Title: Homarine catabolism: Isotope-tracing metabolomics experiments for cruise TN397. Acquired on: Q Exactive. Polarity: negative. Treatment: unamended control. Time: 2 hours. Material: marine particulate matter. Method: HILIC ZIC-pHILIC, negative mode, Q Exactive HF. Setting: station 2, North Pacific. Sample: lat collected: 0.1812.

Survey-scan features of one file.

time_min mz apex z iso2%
13.27 94.956 4.6e4 - -
13.29 122.035 2.3e5 - -
13.29 89.023 1.9e5 - -
13.29 61.004 8.3e4 - -
13.29 162.078 5.6e4 - -
13.29 346.056 4.0e4 - -
13.30 121.028 5.0e5 - -
13.30 61.115 1.8e5 - -
13.30 215.074 1.3e5 - -
13.30 82.005 1.0e5 - -
13.30 98.973 5.1e4 - -
13.32 116.024 1.4e5 - -
13.32 92.032 7.5e4 - -
13.32 135.030 6.7e4 - -
13.32 178.061 6.7e4 - -
13.32 110.024 6.4e4 - -
13.32 157.011 6.2e4 - -
13.32 191.057 5.2e4 - -
13.32 179.057 4.6e4 - -
13.33 226.054 2.8e5 - -
13.33 95.024 2.5e5 - -
13.33 216.089 6.3e4 - -
13.33 93.045 5.4e4 - -
13.35 115.003 1.3e5 - -
13.35 322.045 4.6e4 - -
13.36 339.905 4.6e4 - -
13.39 61.037 7.1e4 - -
13.42 103.003 4.3e5 - -
13.44 184.062 6.4e4 - -
13.44 117.045 4.1e4 - -
13.46 129.055 7.5e4 - -
13.47 99.019 2.2e5 - -
13.47 150.030 7.4e4 - -
13.47 174.067 4.9e4 - -
13.47 151.050 4.4e4 - -
13.47 191.093 4.1e4 - -
13.49 61.017 3.2e5 - -
13.49 172.976 8.9e4 - -
13.49 171.138 6.1e4 - -
13.49 80.011 5.0e4 - -
13.49 142.040 4.7e4 - -
13.49 211.912 4.6e4 - -
13.49 132.019 4.5e4 - -
13.50 132.983 4.3e5 - -
13.50 76.987 2.4e5 - -
13.50 61.004 8.9e4 - -
13.50 158.071 6.1e4 - -
13.50 158.046 5.7e4 - -
13.50 161.082 5.6e4 - -
13.50 225.089 4.1e4 - -
13.52 122.035 2.5e5 - -
13.52 190.073 7.8e4 - -
13.52 191.057 4.6e4 - -
13.52 193.073 4.2e4 - -
13.52 96.019 4.1e4 - -
13.53 160.062 5.7e4 - -
13.53 257.939 4.0e4 - -
13.56 108.044 4.0e4 - -
13.58 152.985 4.6e4 - -
13.58 61.222 4.1e4 - -
13.60 134.981 1.5e5 - -
13.60 215.009 4.8e4 - -
13.61 61.996 4.7e5 - -
13.61 99.008 4.4e4 - -
13.63 61.115 1.7e5 - -
13.63 61.002 1.4e5 - -
13.63 259.023 4.4e4 - -
13.66 94.956 4.3e4 - -
13.67 66.008 2.6e5 - -
13.67 94.004 7.0e4 - -
13.67 137.046 5.3e4 - -
13.67 165.077 5.0e4 - -
13.67 188.057 4.7e4 - -
13.67 94.040 4.2e4 - -
13.69 161.082 5.4e4 - -
13.70 135.067 5.1e4 - -
13.72 71.013 6.5e4 - -
13.73 61.004 7.6e4 - -
13.73 126.030 4.2e4 - -
13.75 61.027 8.9e4 - -
13.77 115.006 4.1e4 - -
13.78 289.033 3.4e5 1 -
13.78 76.987 2.1e5 - -
13.81 61.017 2.4e5 - -
13.81 135.030 5.7e4 - -
13.83 131.035 3.2e5 - -
13.83 122.035 3.0e5 - -
13.83 241.012 7.2e4 - -
13.84 185.083 6.1e4 - -
13.84 200.094 4.5e4 - -
13.86 61.016 4.5e5 - -
13.86 95.060 4.3e4 - -
13.89 61.017 4.1e5 - -
13.89 179.055 2.5e5 - -
13.90 214.081 8.6e4 - -
13.92 148.961 1.7e5 - -
13.92 116.034 4.6e4 - -
13.92 85.040 4.0e4 - -
13.94 84.008 1.8e5 - -
13.94 61.027 7.9e4 - -
13.95 152.970 4.4e4 - -
13.98 122.035 2.2e5 - -
13.98 206.952 7.0e4 - -
14.00 124.051 2.3e5 - -
14.00 66.008 2.2e5 - -
14.00 140.965 1.2e5 - -
14.00 61.027 6.4e4 - -
14.01 94.029 1.0e5 - -
14.03 122.035 2.5e5 - -
14.03 166.061 5.8e4 - -
14.03 84.027 5.4e4 - -
14.03 164.082 4.5e4 - -
14.04 228.070 4.4e4 - -
14.04 194.905 4.0e4 - -
14.12 200.986 8.3e4 - -
14.15 199.170 4.1e4 - -
14.15 98.973 4.0e4 - -
14.18 132.983 4.8e5 - -
14.18 205.035 5.5e4 - -
14.20 75.993 3.1e5 - -
14.20 192.972 7.8e4 - -
14.20 198.956 4.3e4 - -
14.21 168.981 1.1e5 - -
14.21 164.082 4.6e4 - -
14.21 68.024 4.5e4 - -
14.23 80.011 5.6e4 - -
14.23 79.029 4.2e4 - -
14.24 190.974 1.7e5 - -
14.24 259.022 7.0e4 - -
14.24 157.011 5.3e4 - -
14.24 156.942 5.1e4 - -
14.24 216.089 4.2e4 - -
14.26 134.981 1.5e5 - -
14.26 61.998 7.5e4 - -
14.26 96.984 4.2e4 - -
14.26 215.009 4.1e4 - -
14.28 135.970 4.1e4 - -
14.31 107.036 4.6e5 - -
14.31 223.046 1.1e5 - -
14.35 147.067 1.3e5 - -
14.35 187.062 6.2e4 - -
14.38 76.990 3.2e5 - -
14.38 133.984 1.5e5 - -
14.38 61.027 9.3e4 - -
14.38 191.975 7.8e4 - -
14.40 96.959 5.0e5 - -
14.40 256.947 4.3e4 - -
14.45 91.039 5.0e4 - -
14.51 91.021 3.7e5 - -
14.51 118.941 3.3e5 - -
14.52 152.917 3.5e5 - -
14.54 122.035 4.4e5 - -
14.54 111.055 3.8e5 - -
14.55 218.893 3.8e5 - -
14.57 124.010 2.7e5 - -
14.58 232.874 3.2e5 - -
14.60 124.056 3.6e5 - -
14.63 95.951 4.7e5 - -
14.63 198.927 3.3e5 - -
14.70 84.008 3.6e5 - -
14.72 61.036 2.1e5 - -
14.73 88.003 4.6e5 - -
14.73 137.940 4.5e5 - -
14.73 213.073 2.5e5 - -
14.75 314.875 3.1e5 - -
14.76 101.060 3.7e5 - -
14.79 232.874 2.1e5 - -
14.84 76.987 2.8e5 - -
14.84 191.019 1.8e5 - -
14.84 69.008 1.8e5 - -
14.85 76.969 2.2e5 - -
14.87 138.937 3.3e5 - -
14.90 131.035 4.3e5 - -
14.90 93.033 4.0e5 - -
14.90 176.997 2.3e5 - -
14.92 130.040 3.4e5 - -
14.92 143.107 2.3e5 - -
14.92 92.049 1.9e5 - -
14.92 128.034 1.5e5 - -
14.92 112.998 1.4e5 - -
14.93 107.024 3.3e5 - -
14.93 154.965 1.8e5 - -
14.93 138.066 1.7e5 - -
14.93 117.018 1.3e5 - -
14.93 138.019 1.2e5 - -
14.93 249.970 1.2e5 - -
14.93 173.082 9.1e4 - -
14.95 118.941 4.2e5 - -
14.95 108.019 3.4e5 - -
14.95 123.055 3.0e5 - -
14.95 159.067 2.3e5 - -
14.95 87.008 1.9e5 - -
14.95 121.040 1.9e5 - -
14.95 215.074 1.4e5 - -
14.95 172.062 1.3e5 - -
14.95 113.034 1.2e5 - -
14.98 119.024 1.4e5 - -
14.98 134.071 1.1e5 - -
15.01 166.054 1.5e5 - -
15.01 115.050 4.8e4 - -
15.04 191.019 2.0e5 - -
15.04 184.976 1.2e5 - -
15.04 210.059 9.8e4 - -
15.04 160.062 5.9e4 - -
15.04 117.091 5.0e4 - -
15.04 126.030 4.2e4 - -
15.06 129.055 7.6e4 - -
15.07 176.932 6.1e4 - -
15.07 165.077 5.5e4 - -
15.09 191.057 5.3e4 - -
15.09 336.834 4.8e4 - -
15.12 110.024 5.5e4 - -
15.12 80.011 4.9e4 - -
15.14 61.996 4.0e5 - -
15.14 214.080 7.7e4 - -
15.14 201.078 6.1e4 - -
15.14 208.924 4.0e4 - -
15.15 194.905 4.5e4 - -
15.15 211.912 4.0e4 - -
15.17 116.034 5.3e4 - -
15.17 212.236 4.3e4 - -
15.18 128.967 3.1e5 - -
15.18 129.968 5.7e4 - -
15.18 82.960 4.7e4 - -
15.18 237.124 4.2e4 - -
15.20 130.965 5.5e4 - -
15.20 186.958 4.4e4 - -
15.21 146.054 5.7e4 - -
15.21 94.040 5.3e4 - -
15.21 225.089 4.9e4 - -
15.23 165.040 5.1e4 - -
15.25 118.941 1.0e5 - -
15.29 107.037 4.0e4 - -
15.31 132.019 4.8e4 - -
15.31 179.057 4.1e4 - -
15.33 61.027 8.3e4 - -
15.33 252.921 4.4e4 - -
15.33 126.030 4.0e4 - -
15.34 148.062 4.2e4 - -
15.36 61.002 1.0e5 - -
15.36 199.170 4.0e4 - -
15.39 337.906 4.1e4 - -
15.41 122.035 2.9e5 - -
15.41 95.060 4.1e4 - -
15.42 156.056 5.1e4 - -
15.42 154.061 4.3e4 - -
15.44 178.062 4.6e4 - -
15.44 157.011 4.4e4 - -
15.45 189.040 6.9e4 - -
15.45 107.037 5.5e4 - -
15.45 185.083 4.9e4 - -
15.45 193.073 4.0e4 - -
15.47 97.972 4.3e4 - -
15.52 173.009 4.9e4 - -
15.52 211.912 4.2e4 - -
15.53 61.017 3.7e5 - -
15.55 188.057 5.6e4 - -
15.56 122.035 2.7e5 - -
15.56 158.046 5.2e4 - -
15.56 196.062 5.0e4 - -
15.56 68.024 4.9e4 - -
15.56 146.054 4.3e4 - -
15.56 210.078 4.1e4 - -
15.58 214.080 7.7e4 - -
15.58 200.094 4.3e4 - -
15.60 61.036 7.7e4 - -
15.63 61.027 9.1e4 - -
15.63 61.004 6.9e4 - -
15.64 61.003 7.9e4 - -
15.68 79.029 5.1e4 - -
15.69 117.018 8.9e4 - -
15.69 154.061 4.0e4 - -
15.72 114.935 4.1e4 - -
15.74 194.930 8.7e4 - -
15.74 239.871 4.8e4 - -
15.76 61.037 4.7e4 - -
15.77 242.873 5.5e4 - -
15.79 61.036 8.5e4 - -
15.79 192.513 4.8e4 - -
15.79 165.019 4.3e4 - -
15.79 156.894 4.0e4 - -
15.80 237.871 8.2e4 - -
15.80 236.870 6.3e4 - -
15.80 162.893 5.5e4 - -
15.82 122.035 3.4e5 - -
15.82 89.013 9.7e4 - -
15.82 115.014 5.5e4 - -
15.83 386.033 8.1e4 - -
15.83 238.870 7.5e4 - -
15.83 234.872 7.2e4 - -
15.83 256.947 4.2e4 - -
15.85 240.871 1.1e5 - -
15.87 95.060 4.6e4 - -
15.88 214.081 7.1e4 - -
15.88 142.040 5.2e4 - -
15.91 126.030 4.6e4 - -
15.93 107.037 7.0e4 - -
15.93 178.062 5.0e4 - -
15.97 134.894 2.9e5 - -
15.97 98.955 2.7e5 - -
15.97 136.891 9.2e4 - -
15.97 152.917 5.0e4 - -
15.97 172.957 4.4e4 - -
15.99 61.017 3.0e5 - -
15.99 61.027 9.1e4 - -
15.99 200.094 4.6e4 - -
15.99 159.030 4.2e4 - -
15.99 199.073 4.1e4 - -
16.02 191.057 4.8e4 - -
16.02 116.034 4.4e4 - -
16.02 97.003 4.1e4 - -
16.02 141.030 4.1e4 - -
16.04 117.020 5.4e4 - -
16.04 147.030 5.0e4 - -
16.04 203.093 4.9e4 - -
16.05 133.984 1.4e5 - -
16.07 82.960 4.9e4 - -
16.08 205.073 5.3e4 - -
16.08 79.029 4.8e4 - -
16.08 204.089 4.3e4 - -
16.10 156.056 5.3e4 - -
16.11 102.055 5.4e4 - -
16.11 158.072 4.2e4 - -
16.16 102.988 4.5e4 - -
16.16 117.045 4.3e4 - -
16.17 80.011 4.1e4 - -
16.19 149.035 4.7e4 - -
16.24 61.036 9.3e4 - -
16.24 61.027 8.1e4 - -
16.24 203.093 4.4e4 - -
16.24 94.956 4.3e4 - -
16.24 148.062 4.1e4 - -
16.30 115.050 4.4e4 - -
16.36 159.030 5.5e4 - -
16.38 117.928 9.8e4 - -
16.39 61.997 4.3e5 - -
16.44 122.035 4.7e5 - -
16.44 95.024 3.2e5 - -
16.44 121.040 1.8e5 - -
16.44 92.959 1.1e5 - -
16.44 164.046 9.7e4 - -
16.44 94.040 6.1e4 - -
16.44 154.061 5.4e4 - -
16.44 147.030 4.5e4 - -
16.45 119.035 5.5e4 - -
16.48 61.027 8.9e4 - -
16.50 98.955 1.8e5 - -
16.50 95.060 6.2e4 - -
16.50 61.037 5.9e4 - -
16.51 134.894 3.4e5 - -
16.51 136.939 1.9e5 - -
16.51 135.944 1.7e5 - -
16.51 136.891 1.2e5 - -
16.51 61.036 9.8e4 - -
16.51 194.927 9.8e4 - -
16.51 61.005 5.6e4 - -
16.58 96.008 1.3e5 - -
16.59 237.124 4.5e4 - -
16.61 165.041 4.2e4 - -
16.62 115.006 5.2e4 - -
16.65 76.990 3.8e5 - -
16.65 204.089 6.6e4 - -
16.65 205.073 6.3e4 - -
16.65 169.051 4.8e4 - -
16.65 85.040 4.0e4 - -
16.67 211.912 4.9e4 - -
16.67 96.044 4.6e4 - -
16.68 61.997 3.9e5 - -
16.68 116.024 1.8e5 - -
16.68 94.004 1.3e5 - -
16.68 183.067 7.1e4 - -
16.68 84.044 5.9e4 - -
16.68 196.062 5.8e4 - -
16.68 225.089 5.3e4 - -
16.68 61.011 4.2e4 - -
16.70 76.987 3.9e5 - -
16.70 146.071 1.2e5 - -
16.70 114.933 6.4e4 - -
16.70 228.089 5.3e4 - -
16.72 138.066 1.9e5 - -
16.72 94.040 6.4e4 - -
16.72 215.009 4.0e4 - -
16.73 117.020 8.1e4 - -
16.73 156.056 6.6e4 - -
16.76 61.017 4.4e5 - -
16.76 117.045 5.6e4 - -
16.76 171.138 5.4e4 - -
16.76 180.077 4.7e4 - -
16.76 177.041 4.4e4 - -
16.76 230.105 4.3e4 - -
16.78 94.963 4.8e4 - -
16.78 112.014 4.5e4 - -
16.78 158.993 4.4e4 - -
16.78 149.035 4.2e4 - -
16.78 122.024 4.1e4 - -
16.79 91.039 5.8e4 - -
16.79 146.046 4.9e4 - -
16.79 119.035 4.5e4 - -
16.81 114.019 1.2e5 - -
16.81 80.024 4.3e4 - -
